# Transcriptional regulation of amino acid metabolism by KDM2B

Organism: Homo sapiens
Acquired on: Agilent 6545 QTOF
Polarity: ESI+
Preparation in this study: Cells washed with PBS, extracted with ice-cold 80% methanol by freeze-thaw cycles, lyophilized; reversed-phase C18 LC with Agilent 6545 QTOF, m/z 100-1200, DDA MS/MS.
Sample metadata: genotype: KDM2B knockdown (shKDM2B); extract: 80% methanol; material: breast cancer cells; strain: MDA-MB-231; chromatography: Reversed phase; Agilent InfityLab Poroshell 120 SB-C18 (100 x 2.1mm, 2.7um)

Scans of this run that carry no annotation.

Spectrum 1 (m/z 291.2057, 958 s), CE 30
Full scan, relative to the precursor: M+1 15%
219.1749 : 100; 220.1784 : 6

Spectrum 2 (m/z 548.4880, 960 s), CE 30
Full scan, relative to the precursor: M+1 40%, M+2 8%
363.2764 : 100; 419.3401 : 54; 379.2680 : 13; 364.2772 : 13; 199.0455 : 9; 420.3359 : 8; 377.2910 : 7; 435.3282 : 7; 345.2664 : 6; 417.3181 : 6

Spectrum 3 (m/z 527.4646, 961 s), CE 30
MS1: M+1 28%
377.2894 : 100; 156.9993 : 55; 433.3570 : 27; 138.9884 : 14; 181.0704 : 14; 378.2928 : 13; 141.0040 : 12; 375.2741 : 11; 197.0649 : 10; 172.9927 : 9

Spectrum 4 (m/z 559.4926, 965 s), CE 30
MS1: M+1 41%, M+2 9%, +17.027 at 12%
377.2893 : 100; 433.3565 : 77; 156.9992 : 17; 378.2921 : 14; 434.3594 : 13; 489.4181 : 12; 181.0703 : 11; 138.9884 : 9; 237.1344 : 8; 197.0674 : 7

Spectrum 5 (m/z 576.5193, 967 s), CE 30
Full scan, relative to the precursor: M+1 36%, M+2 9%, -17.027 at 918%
455.2712 : 100; 57.0709 : 80; 262.1733 : 67; 482.2984 : 64; 71.0863 : 61; 107.0502 : 56; 382.3371 : 56

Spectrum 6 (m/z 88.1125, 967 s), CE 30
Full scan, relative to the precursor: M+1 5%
70.0657 : 100; 72.9988 : 10; 60.0818 : 6

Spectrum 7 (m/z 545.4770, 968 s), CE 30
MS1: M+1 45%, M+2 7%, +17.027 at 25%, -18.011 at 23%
377.2892 : 100; 433.3564 : 75; 156.9975 : 21; 378.2918 : 13; 434.3590 : 11; 489.4181 : 11; 363.2759 : 10; 181.0705 : 10; 197.0650 : 8; 375.2740 : 7

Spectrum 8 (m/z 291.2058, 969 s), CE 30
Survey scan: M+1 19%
219.1749 : 100; 220.1785 : 7

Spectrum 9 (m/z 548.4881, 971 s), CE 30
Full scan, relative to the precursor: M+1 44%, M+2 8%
363.2763 : 100; 419.3400 : 55; 364.2765 : 12; 379.2688 : 12; 199.0452 : 9; 345.2653 : 8; 361.2618 : 7; 420.3436 : 7; 475.4015 : 7; 401.3246 : 6

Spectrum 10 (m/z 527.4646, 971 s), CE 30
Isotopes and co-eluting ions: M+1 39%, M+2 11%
377.2894 : 100; 156.9993 : 55; 433.3568 : 28; 138.9884 : 13; 181.0704 : 13; 378.2923 : 12; 141.0040 : 12; 197.0649 : 11; 375.2737 : 10; 172.9926 : 8

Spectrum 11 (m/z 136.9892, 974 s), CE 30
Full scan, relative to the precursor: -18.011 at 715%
91.0552 : 100; 104.9634 : 96; 95.0863 : 92; 121.0897 : 64

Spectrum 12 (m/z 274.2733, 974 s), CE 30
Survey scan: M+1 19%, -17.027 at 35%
274.2728 : 100; 57.0706 : 9; 71.0863 : 7; 85.1018 : 5; 95.0863 : 4; 256.2639 : 3; 83.0862 : 3; 121.1011 : 3; 97.1017 : 3; 239.1283 : 2

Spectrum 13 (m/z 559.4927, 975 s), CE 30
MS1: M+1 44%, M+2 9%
377.2892 : 100; 433.3563 : 79; 156.9992 : 18; 378.2918 : 14; 434.3590 : 13; 489.4179 : 12; 181.0703 : 10; 138.9883 : 9; 237.1343 : 9; 197.0673 : 8

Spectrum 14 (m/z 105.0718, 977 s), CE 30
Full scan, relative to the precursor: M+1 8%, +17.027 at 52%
91.0568 : 100; 73.0462 : 72; 60.0818 : 41; 90.0605 : 9; 58.0660 : 5

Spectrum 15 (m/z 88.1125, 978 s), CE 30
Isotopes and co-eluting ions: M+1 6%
70.0657 : 100; 72.9988 : 10; 60.0818 : 7; 55.0552 : 5

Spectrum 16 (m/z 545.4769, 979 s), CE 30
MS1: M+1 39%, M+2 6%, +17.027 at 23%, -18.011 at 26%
377.2893 : 100; 433.3566 : 70; 156.9976 : 18; 378.2921 : 14; 434.3594 : 13; 489.4174 : 11; 181.0705 : 10; 138.9870 : 9; 363.2760 : 9; 197.0650 : 8

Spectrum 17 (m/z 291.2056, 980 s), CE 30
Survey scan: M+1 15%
219.1749 : 100; 220.1787 : 9

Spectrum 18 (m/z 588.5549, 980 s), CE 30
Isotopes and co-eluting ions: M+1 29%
347.2824 : 100; 419.3405 : 97; 363.2767 : 67; 216.9664 : 46; 403.3433 : 43; 199.0458 : 43; 57.0710 : 43; 255.1084 : 33; 195.0498 : 21; 475.4015 : 18

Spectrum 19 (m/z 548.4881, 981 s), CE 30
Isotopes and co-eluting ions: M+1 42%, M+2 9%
363.2764 : 100; 419.3403 : 53; 364.2768 : 13; 379.2677 : 11; 199.0447 : 8; 345.2658 : 8; 361.2611 : 7; 377.2900 : 7; 420.3363 : 7; 475.4021 : 6

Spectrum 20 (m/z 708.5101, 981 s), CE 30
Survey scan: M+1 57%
495.2638 : 100; 551.3298 : 77; 607.3932 : 22; 552.3369 : 18; 467.3155 : 17; 496.2708 : 15; 521.3597 : 9; 523.3867 : 8; 439.1993 : 8; 411.2576 : 7

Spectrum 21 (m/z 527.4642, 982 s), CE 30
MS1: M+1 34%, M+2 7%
377.2895 : 100; 156.9993 : 58; 433.3569 : 29; 181.0705 : 15; 138.9884 : 13; 378.2924 : 12; 197.0649 : 11; 141.0040 : 11; 375.2742 : 11; 172.9926 : 9

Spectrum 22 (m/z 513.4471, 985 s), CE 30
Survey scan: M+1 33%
363.2766 : 100; 57.0710 : 32; 199.0449 : 29; 174.9731 : 26; 195.0497 : 22; 71.0864 : 18; 158.9768 : 13; 377.2887 : 13; 364.2773 : 12; 345.2643 : 12

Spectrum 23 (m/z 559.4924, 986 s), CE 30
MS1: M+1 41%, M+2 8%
377.2891 : 100; 433.3563 : 75; 156.9993 : 16; 378.2918 : 15; 434.3590 : 13; 489.4177 : 12; 181.0704 : 10; 138.9884 : 9; 237.1344 : 9; 197.0648 : 7

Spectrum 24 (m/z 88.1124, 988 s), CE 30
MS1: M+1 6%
70.0657 : 100; 72.9988 : 9; 55.0552 : 7; 60.0818 : 7; 56.0502 : 4; 68.0504 : 4

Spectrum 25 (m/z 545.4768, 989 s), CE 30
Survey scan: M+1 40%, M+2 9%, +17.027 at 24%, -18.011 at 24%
377.2893 : 100; 433.3566 : 74; 156.9977 : 17; 378.2922 : 13; 434.3593 : 11; 181.0706 : 10; 363.2761 : 10; 489.4183 : 10; 138.9872 : 9; 197.0651 : 8

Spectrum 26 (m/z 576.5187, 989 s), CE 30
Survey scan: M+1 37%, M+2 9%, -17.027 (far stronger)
57.0709 : 100; 71.0863 : 55; 399.2052 : 46; 85.1018 : 39; 330.6618 : 37; 175.0766 : 33

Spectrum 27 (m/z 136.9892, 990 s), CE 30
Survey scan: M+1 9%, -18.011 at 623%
81.0707 : 100; 104.9634 : 93; 91.0544 : 76; 76.9308 : 76; 120.0164 : 71

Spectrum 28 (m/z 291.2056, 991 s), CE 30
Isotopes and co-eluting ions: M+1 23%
219.1749 : 100; 220.1788 : 6

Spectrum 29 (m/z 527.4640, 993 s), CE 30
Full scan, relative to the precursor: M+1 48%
377.2893 : 100; 156.9993 : 58; 433.3568 : 30; 138.9884 : 14; 378.2921 : 13; 181.0704 : 13; 141.0040 : 12; 375.2740 : 11; 197.0648 : 10; 172.9925 : 9

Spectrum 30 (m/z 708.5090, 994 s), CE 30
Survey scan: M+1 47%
495.2633 : 100; 551.3294 : 90; 607.3932 : 27; 467.3177 : 19; 496.2688 : 17; 552.3372 : 16; 439.1994 : 13; 523.3761 : 8; 608.4008 : 8; 521.3710 : 6

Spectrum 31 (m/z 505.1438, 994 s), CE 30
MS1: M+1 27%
121.0290 : 100; 505.1500 : 67; 411.1068 : 41; 123.0247 : 21; 378.2922 : 17; 156.9992 : 14; 393.2853 : 9; 379.2931 : 6; 171.0133 : 6; 412.1058 : 5

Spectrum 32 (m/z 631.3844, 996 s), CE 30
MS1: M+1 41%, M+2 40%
433.1862 : 100; 451.1991 : 30; 489.2549 : 23; 434.1892 : 17; 254.9809 : 13; 463.3086 : 13; 295.0490 : 12; 465.2164 : 12; 311.0411 : 12; 236.9678 : 9

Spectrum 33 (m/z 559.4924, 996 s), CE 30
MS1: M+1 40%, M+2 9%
377.2892 : 100; 433.3564 : 77; 378.2919 : 14; 156.9993 : 14; 434.3592 : 12; 489.4178 : 11; 138.9884 : 10; 181.0704 : 10; 237.1344 : 8; 375.2738 : 7

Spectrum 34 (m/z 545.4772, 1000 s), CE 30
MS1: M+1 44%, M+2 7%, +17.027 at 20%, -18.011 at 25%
377.2892 : 100; 433.3564 : 72; 156.9993 : 16; 378.2921 : 13; 434.3592 : 11; 489.4180 : 11; 138.9884 : 11; 363.2761 : 11; 181.0704 : 10; 375.2736 : 8

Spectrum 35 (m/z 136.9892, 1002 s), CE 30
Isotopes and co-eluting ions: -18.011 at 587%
69.9741 : 100; 104.9634 : 27; 95.0863 : 27

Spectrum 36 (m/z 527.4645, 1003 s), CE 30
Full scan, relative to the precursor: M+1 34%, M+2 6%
377.2893 : 100; 156.9993 : 56; 433.3567 : 28; 138.9884 : 14; 181.0704 : 14; 378.2920 : 13; 141.0040 : 12; 197.0648 : 10; 375.2737 : 10; 172.9925 : 8

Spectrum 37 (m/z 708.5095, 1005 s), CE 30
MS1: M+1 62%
495.2634 : 100; 551.3293 : 94; 607.3937 : 31; 496.2686 : 21; 552.3378 : 19; 467.3167 : 15; 439.2001 : 10; 608.3893 : 8; 523.3876 : 7; 70.0283 : 6

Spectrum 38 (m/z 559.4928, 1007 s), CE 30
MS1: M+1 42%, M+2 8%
377.2891 : 100; 433.3562 : 75; 378.2917 : 14; 434.3589 : 13; 156.9992 : 13; 138.9884 : 12; 489.4176 : 11; 181.0704 : 10; 237.1342 : 7; 197.0673 : 7

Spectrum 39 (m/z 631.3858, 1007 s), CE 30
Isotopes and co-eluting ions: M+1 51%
433.1862 : 100; 451.1989 : 32; 489.2551 : 27; 463.3081 : 17; 434.1880 : 15; 465.2162 : 15; 311.0434 : 13; 293.0320 : 13; 254.9807 : 13; 351.1129 : 11

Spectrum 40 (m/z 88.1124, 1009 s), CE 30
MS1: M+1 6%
70.0657 : 100; 55.0553 : 11; 72.9988 : 7; 60.0818 : 6

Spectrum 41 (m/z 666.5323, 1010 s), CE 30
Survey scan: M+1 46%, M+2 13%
463.3098 : 100; 497.2735 : 95; 479.2992 : 53; 498.2764 : 51; 519.3690 : 49; 496.2675 : 41; 575.4331 : 35; 283.0827 : 31; 407.2458 : 28; 441.2027 : 26

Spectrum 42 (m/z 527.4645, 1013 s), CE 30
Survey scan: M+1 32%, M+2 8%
377.2891 : 100; 156.9992 : 57; 433.3564 : 29; 138.9883 : 17; 181.0703 : 15; 378.2918 : 13; 141.0039 : 12; 375.2738 : 11; 197.0673 : 10; 172.9925 : 9

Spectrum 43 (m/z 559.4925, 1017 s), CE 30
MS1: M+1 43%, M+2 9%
377.2892 : 100; 433.3565 : 73; 378.2920 : 14; 434.3594 : 13; 138.9885 : 12; 156.9975 : 11; 489.4179 : 11; 181.0706 : 10; 415.3451 : 8; 237.1344 : 8

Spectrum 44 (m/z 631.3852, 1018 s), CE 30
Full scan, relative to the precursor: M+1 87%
433.1859 : 100; 451.1987 : 31; 489.2547 : 27; 434.1874 : 16; 463.3090 : 15; 254.9804 : 13; 311.0431 : 13; 465.2162 : 12; 407.2457 : 11; 295.0496 : 9

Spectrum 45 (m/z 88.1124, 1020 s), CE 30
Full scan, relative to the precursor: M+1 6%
70.0657 : 100; 55.0552 : 18; 60.0818 : 6; 72.9988 : 4

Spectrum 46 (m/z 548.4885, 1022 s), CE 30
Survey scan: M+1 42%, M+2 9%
363.2766 : 100; 419.3404 : 56; 364.2773 : 12; 379.2671 : 12; 345.2658 : 9; 401.3243 : 8; 420.3368 : 8; 361.2615 : 8; 417.3177 : 7; 199.0453 : 6

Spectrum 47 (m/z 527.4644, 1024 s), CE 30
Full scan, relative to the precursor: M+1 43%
377.2891 : 100; 156.9992 : 48; 433.3564 : 28; 138.9883 : 23; 181.0703 : 14; 378.2917 : 13; 375.2740 : 12; 141.0039 : 11; 197.0673 : 10; 122.9933 : 9

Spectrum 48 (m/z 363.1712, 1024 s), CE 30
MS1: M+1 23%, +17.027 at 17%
251.0456 : 100; 237.1345 : 12; 307.1071 : 12; 57.0708 : 7; 252.0522 : 7; 293.1984 : 5; 253.1295 : 5; 181.0707 : 4

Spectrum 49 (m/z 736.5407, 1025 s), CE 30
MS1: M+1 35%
74.0971 : 100

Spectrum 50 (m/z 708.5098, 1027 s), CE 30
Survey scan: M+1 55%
495.2619 : 100; 551.3272 : 89; 607.3898 : 29; 552.3351 : 19; 496.2673 : 19; 467.3167 : 15; 439.2081 : 12; 523.3871 : 6; 608.3975 : 6; 411.2589 : 5

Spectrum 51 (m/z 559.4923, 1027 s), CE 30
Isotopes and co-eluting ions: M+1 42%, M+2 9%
377.2894 : 100; 433.3567 : 73; 378.2921 : 14; 138.9886 : 14; 434.3596 : 13; 489.4184 : 11; 156.9975 : 11; 181.0705 : 10; 415.3449 : 9; 122.9923 : 8

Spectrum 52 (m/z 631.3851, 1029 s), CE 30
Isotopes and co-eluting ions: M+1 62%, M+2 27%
433.1859 : 100; 451.1989 : 29; 489.2542 : 27; 434.1876 : 15; 463.3092 : 14; 465.2165 : 13; 254.9803 : 13; 311.0433 : 13; 293.0307 : 11; 295.0495 : 10

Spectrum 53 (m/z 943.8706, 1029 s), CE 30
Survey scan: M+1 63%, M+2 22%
363.2763 : 100; 419.3409 : 70; 377.2902 : 14; 420.3359 : 13; 364.2770 : 12; 199.0448 : 12; 475.4035 : 11; 379.2720 : 11; 435.3294 : 10; 433.3515 : 7

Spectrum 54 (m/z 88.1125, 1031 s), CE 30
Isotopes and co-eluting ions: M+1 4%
70.0657 : 100; 55.0552 : 25; 60.0818 : 7; 72.9988 : 5; 71.0692 : 4; 56.0586 : 4

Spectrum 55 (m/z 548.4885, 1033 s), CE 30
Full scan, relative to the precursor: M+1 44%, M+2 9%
363.2765 : 100; 419.3403 : 51; 364.2764 : 12; 379.2682 : 11; 345.2659 : 11; 417.3184 : 8; 361.2616 : 8; 401.3237 : 7; 199.0452 : 7; 420.3360 : 7

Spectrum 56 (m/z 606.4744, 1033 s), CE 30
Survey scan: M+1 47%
495.2622 : 100; 439.2081 : 49; 216.9646 : 14; 257.0328 : 11; 383.1403 : 10; 200.9695 : 10; 551.3267 : 9; 437.2592 : 9; 57.0701 : 5

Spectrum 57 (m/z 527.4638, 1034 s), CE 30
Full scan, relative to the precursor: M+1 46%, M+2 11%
377.2893 : 100; 156.9993 : 46; 433.3567 : 27; 138.9884 : 25; 378.2922 : 14; 181.0704 : 13; 122.9935 : 11; 141.0039 : 11; 375.2744 : 10; 197.0648 : 9

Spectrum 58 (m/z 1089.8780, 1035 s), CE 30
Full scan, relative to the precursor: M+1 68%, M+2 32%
495.2621 : 100; 551.3276 : 70; 607.3916 : 20; 496.2674 : 15; 552.3360 : 13; 439.2076 : 11

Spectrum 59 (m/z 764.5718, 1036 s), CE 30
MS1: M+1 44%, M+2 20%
102.1286 : 100

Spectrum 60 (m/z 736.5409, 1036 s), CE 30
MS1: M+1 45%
74.0971 : 100

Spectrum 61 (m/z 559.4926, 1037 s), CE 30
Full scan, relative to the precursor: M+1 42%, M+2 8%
377.2893 : 100; 433.3565 : 73; 378.2920 : 14; 138.9884 : 13; 434.3594 : 12; 489.4183 : 11; 156.9993 : 10; 181.0704 : 10; 415.3447 : 8; 122.9933 : 8

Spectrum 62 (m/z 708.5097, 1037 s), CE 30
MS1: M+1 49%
495.2621 : 100; 551.3273 : 89; 607.3900 : 31; 496.2669 : 19; 552.3351 : 19; 467.3165 : 13; 439.1986 : 11; 608.3989 : 7; 523.3874 : 6; 411.2587 : 6

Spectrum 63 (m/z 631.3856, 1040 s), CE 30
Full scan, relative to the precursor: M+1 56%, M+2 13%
433.1858 : 100; 451.1987 : 31; 489.2543 : 27; 434.1881 : 16; 463.3081 : 16; 465.2159 : 14; 311.0434 : 14; 254.9803 : 14; 407.2450 : 11; 293.0313 : 10

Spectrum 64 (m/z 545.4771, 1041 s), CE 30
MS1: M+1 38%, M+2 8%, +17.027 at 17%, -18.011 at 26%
377.2893 : 100; 433.3567 : 69; 138.9871 : 14; 378.2925 : 13; 434.3597 : 11; 156.9976 : 11; 363.2762 : 10; 489.4182 : 9; 181.0706 : 9; 415.3455 : 9

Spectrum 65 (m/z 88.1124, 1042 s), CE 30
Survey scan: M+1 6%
70.0657 : 100; 55.0552 : 36; 60.0819 : 7; 72.9988 : 6

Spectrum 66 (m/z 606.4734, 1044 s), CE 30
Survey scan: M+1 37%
495.2618 : 100; 439.2077 : 50; 216.9640 : 16; 257.0322 : 14; 200.9715 : 13; 437.2581 : 11; 383.1397 : 10; 551.3274 : 10; 57.0709 : 6

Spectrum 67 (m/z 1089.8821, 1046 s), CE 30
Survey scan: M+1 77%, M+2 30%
495.2619 : 100; 551.3273 : 76; 607.3891 : 21; 496.2668 : 15; 439.2081 : 14; 552.3353 : 13

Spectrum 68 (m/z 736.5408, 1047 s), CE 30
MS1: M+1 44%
74.0971 : 100

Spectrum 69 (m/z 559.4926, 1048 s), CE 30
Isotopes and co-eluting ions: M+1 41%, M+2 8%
377.2892 : 100; 433.3564 : 73; 378.2919 : 14; 138.9885 : 14; 434.3590 : 12; 489.4179 : 11; 181.0705 : 10; 156.9976 : 10; 415.3446 : 10; 122.9921 : 9

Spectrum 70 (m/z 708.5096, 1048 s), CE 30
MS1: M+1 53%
495.2619 : 100; 551.3271 : 91; 607.3897 : 29; 467.3173 : 23; 552.3353 : 17; 496.2670 : 16; 523.3862 : 10; 439.1993 : 10; 521.3704 : 8; 411.2580 : 8

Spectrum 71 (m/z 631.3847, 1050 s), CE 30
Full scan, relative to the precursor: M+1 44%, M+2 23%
433.1858 : 100; 451.1986 : 27; 489.2537 : 25; 434.1873 : 16; 463.3081 : 13; 311.0437 : 13; 465.2159 : 11; 254.9803 : 11; 295.0496 : 11; 407.2450 : 11

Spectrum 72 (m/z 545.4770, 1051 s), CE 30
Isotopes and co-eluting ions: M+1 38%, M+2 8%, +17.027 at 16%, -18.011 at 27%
377.2894 : 100; 433.3567 : 68; 138.9873 : 15; 378.2927 : 12; 363.2766 : 11; 434.3595 : 10; 156.9978 : 10; 415.3452 : 9; 375.2740 : 8; 122.9925 : 8

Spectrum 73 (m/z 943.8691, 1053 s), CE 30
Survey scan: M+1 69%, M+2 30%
363.2764 : 100; 419.3406 : 62; 377.2903 : 13; 379.2711 : 12; 364.2769 : 11; 420.3363 : 11; 475.4014 : 11; 199.0449 : 10; 435.3320 : 9; 433.3598 : 8

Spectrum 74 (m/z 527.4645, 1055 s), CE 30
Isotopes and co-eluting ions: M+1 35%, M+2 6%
377.2893 : 100; 156.9993 : 40; 138.9884 : 29; 433.3568 : 27; 181.0704 : 13; 378.2920 : 13; 122.9935 : 13; 375.2740 : 11; 141.0040 : 10; 197.0648 : 10

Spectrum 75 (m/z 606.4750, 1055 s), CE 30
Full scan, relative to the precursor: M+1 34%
495.2620 : 100; 439.2076 : 51; 216.9663 : 38; 200.9708 : 33; 257.0317 : 32; 437.2587 : 24; 383.1396 : 10; 57.0710 : 9; 551.3284 : 9; 258.0313 : 7

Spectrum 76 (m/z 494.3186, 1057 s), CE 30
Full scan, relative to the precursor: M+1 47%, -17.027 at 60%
365.1688 : 100; 309.1073 : 65; 439.1999 : 22; 383.1394 : 21; 253.0414 : 18; 423.2944 : 17; 57.0708 : 16; 171.0135 : 14; 366.1699 : 11; 424.2952 : 9

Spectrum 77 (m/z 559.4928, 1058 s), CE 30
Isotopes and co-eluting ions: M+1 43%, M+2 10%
377.2891 : 100; 433.3563 : 75; 378.2919 : 14; 138.9885 : 14; 434.3591 : 13; 489.4179 : 11; 156.9975 : 10; 181.0705 : 10; 415.3447 : 10; 122.9934 : 9

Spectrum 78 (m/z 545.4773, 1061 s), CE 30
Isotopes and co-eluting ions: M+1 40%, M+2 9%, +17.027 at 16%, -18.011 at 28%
377.2893 : 100; 433.3566 : 69; 138.9885 : 15; 378.2920 : 13; 156.9994 : 11; 363.2762 : 10; 489.4184 : 10; 181.0705 : 10; 434.3593 : 9; 415.3450 : 8

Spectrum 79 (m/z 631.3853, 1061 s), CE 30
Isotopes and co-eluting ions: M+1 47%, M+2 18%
433.1857 : 100; 489.2541 : 27; 451.1988 : 25; 434.1878 : 16; 463.3089 : 14; 311.0432 : 12; 465.2154 : 12; 254.9804 : 12; 295.0492 : 11; 407.2448 : 10

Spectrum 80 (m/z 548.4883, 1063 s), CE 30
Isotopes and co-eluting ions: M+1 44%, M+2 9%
363.2764 : 100; 419.3404 : 56; 364.2768 : 14; 379.2684 : 14; 345.2656 : 10; 361.2613 : 10; 420.3362 : 10; 199.0450 : 8; 401.3239 : 8; 181.0358 : 7

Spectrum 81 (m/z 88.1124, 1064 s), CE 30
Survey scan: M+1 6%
70.0663 : 100; 55.0552 : 46; 56.0586 : 6; 60.0818 : 6

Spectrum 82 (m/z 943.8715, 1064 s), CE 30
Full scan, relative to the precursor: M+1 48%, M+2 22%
363.2764 : 100; 419.3404 : 69; 364.2769 : 12; 377.2895 : 11; 379.2701 : 11; 199.0451 : 10; 475.4025 : 9; 420.3443 : 8; 435.3314 : 8; 433.3594 : 7

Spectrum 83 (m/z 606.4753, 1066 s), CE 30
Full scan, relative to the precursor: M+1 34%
216.9666 : 100; 257.0321 : 94; 200.9711 : 89; 495.2632 : 68; 437.2598 : 67; 439.2007 : 28; 57.0709 : 22; 214.9855 : 21; 230.9813 : 21; 234.9746 : 20

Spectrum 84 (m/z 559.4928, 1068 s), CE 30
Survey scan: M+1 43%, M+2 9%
377.2892 : 100; 433.3565 : 72; 378.2920 : 18; 434.3593 : 15; 138.9885 : 13; 489.4177 : 11; 156.9975 : 10; 181.0705 : 10; 415.3446 : 9; 122.9934 : 8

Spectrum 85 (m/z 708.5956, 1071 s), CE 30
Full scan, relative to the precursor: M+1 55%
467.3177 : 100; 523.3879 : 45; 521.3718 : 40; 411.2586 : 34; 495.2620 : 27; 468.3249 : 23; 465.3024 : 21; 551.3292 : 21; 409.2411 : 16; 673.5737 : 15

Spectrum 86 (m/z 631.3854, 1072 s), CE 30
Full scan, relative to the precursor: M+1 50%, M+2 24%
433.1857 : 100; 451.1986 : 27; 489.2539 : 26; 434.1877 : 16; 463.3084 : 15; 465.2161 : 14; 311.0432 : 13; 254.9804 : 12; 407.2451 : 12; 295.0497 : 9

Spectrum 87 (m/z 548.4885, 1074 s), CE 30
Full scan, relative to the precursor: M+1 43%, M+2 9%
363.2764 : 100; 419.3404 : 51; 379.2686 : 12; 364.2770 : 12; 345.2658 : 11; 401.3242 : 8; 199.0449 : 7; 361.2600 : 7; 417.3189 : 7; 475.4025 : 6

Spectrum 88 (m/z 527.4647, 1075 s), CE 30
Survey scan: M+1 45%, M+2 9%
377.2892 : 100; 156.9992 : 39; 138.9884 : 31; 433.3565 : 27; 122.9934 : 14; 181.0704 : 14; 378.2918 : 13; 375.2740 : 12; 141.0039 : 11; 197.0648 : 9

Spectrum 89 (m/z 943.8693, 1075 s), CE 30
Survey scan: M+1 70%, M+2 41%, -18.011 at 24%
363.2764 : 100; 419.3405 : 69; 377.2897 : 13; 475.4017 : 13; 364.2767 : 12; 379.2698 : 12; 420.3364 : 11; 199.0449 : 11; 433.3579 : 7; 435.3308 : 7

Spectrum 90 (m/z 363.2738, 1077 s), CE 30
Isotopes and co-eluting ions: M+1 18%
237.1345 : 100; 293.1981 : 44; 253.1295 : 41; 181.0704 : 31; 235.1176 : 25; 197.0647 : 23; 109.0322 : 15; 299.2771 : 12; 117.0737 : 10; 238.1355 : 9

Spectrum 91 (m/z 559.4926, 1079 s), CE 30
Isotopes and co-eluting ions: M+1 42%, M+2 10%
377.2892 : 100; 433.3564 : 75; 378.2919 : 14; 138.9870 : 14; 434.3592 : 11; 489.4177 : 11; 181.0705 : 11; 156.9975 : 10; 415.3451 : 9; 122.9922 : 9

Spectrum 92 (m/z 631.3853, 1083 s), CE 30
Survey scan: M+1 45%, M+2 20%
433.1857 : 100; 489.2542 : 28; 451.1987 : 26; 434.1880 : 15; 463.3087 : 14; 311.0434 : 13; 254.9803 : 13; 465.2162 : 13; 407.2448 : 11; 295.0495 : 10

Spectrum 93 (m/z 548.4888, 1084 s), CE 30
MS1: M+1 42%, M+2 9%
363.2764 : 100; 419.3401 : 52; 364.2767 : 12; 379.2679 : 12; 345.2661 : 11; 401.3242 : 9; 361.2612 : 8; 420.3360 : 8; 417.3185 : 7; 435.3287 : 7

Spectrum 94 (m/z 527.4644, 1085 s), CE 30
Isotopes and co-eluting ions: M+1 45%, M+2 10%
377.2892 : 100; 138.9884 : 34; 156.9992 : 33; 433.3565 : 28; 122.9935 : 17; 378.2920 : 14; 181.0704 : 12; 375.2740 : 11; 141.0039 : 10; 197.0648 : 9

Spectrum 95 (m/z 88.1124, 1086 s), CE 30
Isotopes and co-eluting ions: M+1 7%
70.0662 : 100; 55.0552 : 65; 56.0587 : 10; 60.0818 : 6

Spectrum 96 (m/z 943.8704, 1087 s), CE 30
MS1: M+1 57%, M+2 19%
363.2764 : 100; 419.3403 : 70; 377.2895 : 13; 379.2693 : 12; 364.2770 : 11; 420.3360 : 10; 475.4023 : 10; 199.0449 : 10; 435.3315 : 9; 433.3587 : 7

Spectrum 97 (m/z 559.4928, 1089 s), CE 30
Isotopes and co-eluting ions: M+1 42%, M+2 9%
377.2892 : 100; 433.3564 : 73; 378.2919 : 15; 138.9884 : 14; 434.3591 : 13; 489.4181 : 11; 181.0705 : 10; 156.9993 : 10; 415.3447 : 9; 122.9934 : 9

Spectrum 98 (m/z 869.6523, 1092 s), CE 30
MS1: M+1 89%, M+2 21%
433.1858 : 100; 489.2543 : 43; 451.1989 : 28; 434.1884 : 16; 465.2161 : 13; 351.1133 : 12; 311.0439 : 11; 254.9807 : 10; 585.3769 : 10; 490.2522 : 9

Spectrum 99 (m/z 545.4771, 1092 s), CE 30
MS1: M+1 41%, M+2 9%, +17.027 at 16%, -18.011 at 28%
377.2895 : 100; 433.3569 : 67; 138.9873 : 14; 378.2924 : 13; 156.9978 : 11; 181.0708 : 10; 363.2765 : 10; 434.3509 : 10; 489.4185 : 10; 122.9925 : 9

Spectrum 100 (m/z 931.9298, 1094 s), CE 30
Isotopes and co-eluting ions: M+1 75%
282.2803 : 100; 931.9379 : 36; 281.2937 : 22; 283.2820 : 9; 650.6553 : 6

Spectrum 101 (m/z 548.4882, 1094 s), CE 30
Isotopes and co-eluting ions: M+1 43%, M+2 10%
363.2764 : 100; 419.3404 : 50; 364.2770 : 11; 345.2657 : 11; 379.2682 : 11; 401.3238 : 9; 361.2606 : 9; 420.3357 : 7; 199.0447 : 7; 435.3278 : 7

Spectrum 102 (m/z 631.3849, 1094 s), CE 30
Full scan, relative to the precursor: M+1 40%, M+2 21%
433.1858 : 100; 451.1988 : 28; 489.2541 : 26; 463.3086 : 23; 407.2448 : 17; 434.1880 : 16; 254.9803 : 13; 311.0430 : 13; 465.2165 : 12; 295.0497 : 10

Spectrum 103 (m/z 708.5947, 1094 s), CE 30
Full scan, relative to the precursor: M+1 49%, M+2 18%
467.3180 : 100; 523.3876 : 42; 411.2585 : 35; 521.3719 : 30; 465.3016 : 23; 468.3252 : 20; 409.2415 : 17; 672.5623 : 14; 673.5724 : 13; 495.2638 : 13

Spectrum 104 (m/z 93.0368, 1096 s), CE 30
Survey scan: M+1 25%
61.0293 : 100; 79.0217 : 69; 77.0057 : 41; 89.9981 : 26; 86.1122 : 24; 71.9311 : 23; 83.9717 : 23; 53.0394 : 22; 59.0042 : 20

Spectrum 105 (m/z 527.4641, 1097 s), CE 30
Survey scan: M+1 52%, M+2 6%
377.2892 : 100; 156.9992 : 37; 138.9884 : 33; 433.3567 : 30; 122.9935 : 16; 378.2921 : 14; 181.0704 : 14; 375.2740 : 11; 141.0039 : 10; 197.0648 : 9

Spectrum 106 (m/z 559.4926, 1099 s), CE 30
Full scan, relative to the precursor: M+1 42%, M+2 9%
377.2892 : 100; 433.3564 : 74; 378.2920 : 16; 138.9884 : 13; 434.3591 : 13; 489.4181 : 11; 181.0704 : 10; 156.9992 : 10; 415.3448 : 9; 122.9933 : 9

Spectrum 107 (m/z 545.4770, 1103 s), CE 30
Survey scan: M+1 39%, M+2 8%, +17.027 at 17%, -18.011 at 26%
377.2892 : 100; 433.3565 : 68; 138.9870 : 13; 378.2919 : 13; 434.3588 : 11; 156.9975 : 11; 489.4179 : 10; 363.2759 : 9; 181.0707 : 9; 122.9922 : 8

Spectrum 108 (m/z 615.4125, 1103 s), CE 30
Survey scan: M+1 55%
569.4163 : 100; 570.4102 : 25; 587.4238 : 25; 597.4062 : 11; 601.4291 : 10; 588.4250 : 6; 529.3416 : 4; 615.4205 : 4

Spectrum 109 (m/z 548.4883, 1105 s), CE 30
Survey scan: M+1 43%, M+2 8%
363.2764 : 100; 419.3404 : 53; 379.2686 : 12; 364.2771 : 10; 345.2653 : 10; 361.2612 : 8; 401.3239 : 8; 417.3191 : 7; 435.3281 : 7; 199.0449 : 7

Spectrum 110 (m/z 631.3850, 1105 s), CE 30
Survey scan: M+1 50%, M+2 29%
433.1858 : 100; 451.1987 : 27; 489.2539 : 26; 434.1880 : 17; 465.2161 : 13; 311.0432 : 13; 254.9803 : 12; 295.0493 : 11; 236.9681 : 10; 463.3079 : 9

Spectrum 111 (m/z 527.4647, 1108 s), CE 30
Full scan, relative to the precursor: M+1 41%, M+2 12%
377.2893 : 100; 156.9992 : 46; 433.3565 : 29; 138.9883 : 23; 181.0703 : 13; 378.2920 : 13; 141.0039 : 11; 375.2740 : 11; 197.0648 : 10; 122.9934 : 8

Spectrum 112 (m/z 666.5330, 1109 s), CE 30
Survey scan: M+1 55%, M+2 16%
463.3097 : 100; 479.2994 : 62; 519.3683 : 58; 575.4326 : 36; 283.0828 : 36; 299.0804 : 27; 407.2453 : 27; 57.0709 : 21; 535.3675 : 20; 464.3135 : 20

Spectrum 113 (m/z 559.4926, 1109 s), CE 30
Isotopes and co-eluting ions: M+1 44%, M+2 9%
377.2895 : 100; 433.3569 : 73; 138.9871 : 13; 378.2922 : 13; 434.3512 : 12; 156.9976 : 11; 489.4183 : 11; 181.0707 : 10; 415.3448 : 9; 122.9922 : 8

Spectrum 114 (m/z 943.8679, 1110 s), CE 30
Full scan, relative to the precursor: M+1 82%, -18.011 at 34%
363.2764 : 100; 419.3400 : 67; 377.2902 : 13; 364.2768 : 11; 379.2703 : 11; 475.4029 : 10; 199.0444 : 9; 420.3341 : 9; 435.3301 : 8; 433.3569 : 7

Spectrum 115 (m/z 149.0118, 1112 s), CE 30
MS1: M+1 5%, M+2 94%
84.9606 : 100; 70.3564 : 38; 97.7282 : 18; 67.8761 : 15; 126.7978 : 15; 71.4446 : 13

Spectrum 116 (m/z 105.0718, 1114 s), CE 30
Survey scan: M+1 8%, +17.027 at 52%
91.0568 : 100; 73.0462 : 61; 60.0819 : 42; 90.0605 : 9; 70.0140 : 7; 72.0498 : 5; 58.0660 : 4

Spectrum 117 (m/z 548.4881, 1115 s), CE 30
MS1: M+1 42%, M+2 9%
363.2764 : 100; 419.3404 : 55; 364.2771 : 14; 379.2679 : 13; 345.2654 : 9; 361.2613 : 8; 199.0450 : 8; 420.3358 : 7; 377.2914 : 7; 401.3248 : 7

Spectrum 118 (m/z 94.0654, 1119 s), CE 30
94.0657 : 100; 67.0552 : 3; 53.0394 : 2; 61.0293 : 2
